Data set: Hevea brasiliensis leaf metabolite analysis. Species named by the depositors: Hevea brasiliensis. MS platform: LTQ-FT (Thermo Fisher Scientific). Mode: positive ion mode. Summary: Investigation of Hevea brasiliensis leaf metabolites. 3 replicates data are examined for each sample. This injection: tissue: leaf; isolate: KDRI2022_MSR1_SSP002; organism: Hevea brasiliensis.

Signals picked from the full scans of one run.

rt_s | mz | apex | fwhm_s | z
2051 | 489.267 | 4.8e3 | 10 | -
2051 | 551.352 | 4.4e3 | 35 | -
2051 | 376.022 | 3.3e3 | 42 | -
2053 | 405.207 | 6.6e3 | 17 | 2
2053 | 311.001 | 5.2e3 | 15 | -
2053 | 626.279 | 3.8e3 | 111 | -
2055 | 843.439 | 4.0e3 | 8 | -
2055 | 539.585 | 2.8e3 | 13 | -
2057 | 625.226 | 1.4e4 | 9 | -
2057 | 612.209 | 7.8e3 | 37 | -
2057 | 1119.642 | 3.4e3 | 15 | -
2059 | 821.407 | 1.6e4 | 307 | -
2059 | 235.183 | 1.4e4 | 19 | -
2059 | 540.947 | 1.4e4 | 68 | 3
2059 | 381.036 | 1.3e4 | 19 | -
2059 | 304.634 | 1.0e4 | 41 | -
2059 | 309.991 | 9.5e3 | 34 | -
2059 | 305.142 | 6.9e3 | 84 | -
2059 | 1123.727 | 5.8e3 | 7 | -
2059 | 609.304 | 4.9e3 | 19 | -
2059 | 405.190 | 3.1e3 | 21 | -
2059 | 377.046 | 3.0e3 | 29 | -
2059 | 625.250 | 2.9e3 | 40 | -
2060 | 309.004 | 6.6e3 | 13 | -
2060 | 229.141 | 3.5e3 | 11 | -
2062 | 311.001 | 5.9e3 | 11 | -
2064 | 655.236 | 6.1e3 | 11 | -
2066 | 236.185 | 1.7e4 | 9 | -
2066 | 577.205 | 1.0e4 | 7 | -
2068 | 304.641 | 1.1e4 | 22 | -
2068 | 266.233 | 5.1e3 | 18 | -
2068 | 769.228 | 3.0e3 | 17 | -
2070 | 271.188 | 2.2e4 | 36 | -
2070 | 729.276 | 1.7e4 | 9 | -
2070 | 769.269 | 1.3e4 | 11 | 1
2070 | 764.313 | 1.3e4 | 9 | 1
2072 | 304.634 | 9.4e3 | 25 | -
2072 | 405.459 | 6.5e3 | 74 | -
2072 | 541.282 | 5.2e3 | 34 | -
2072 | 635.297 | 3.2e3 | 20 | -
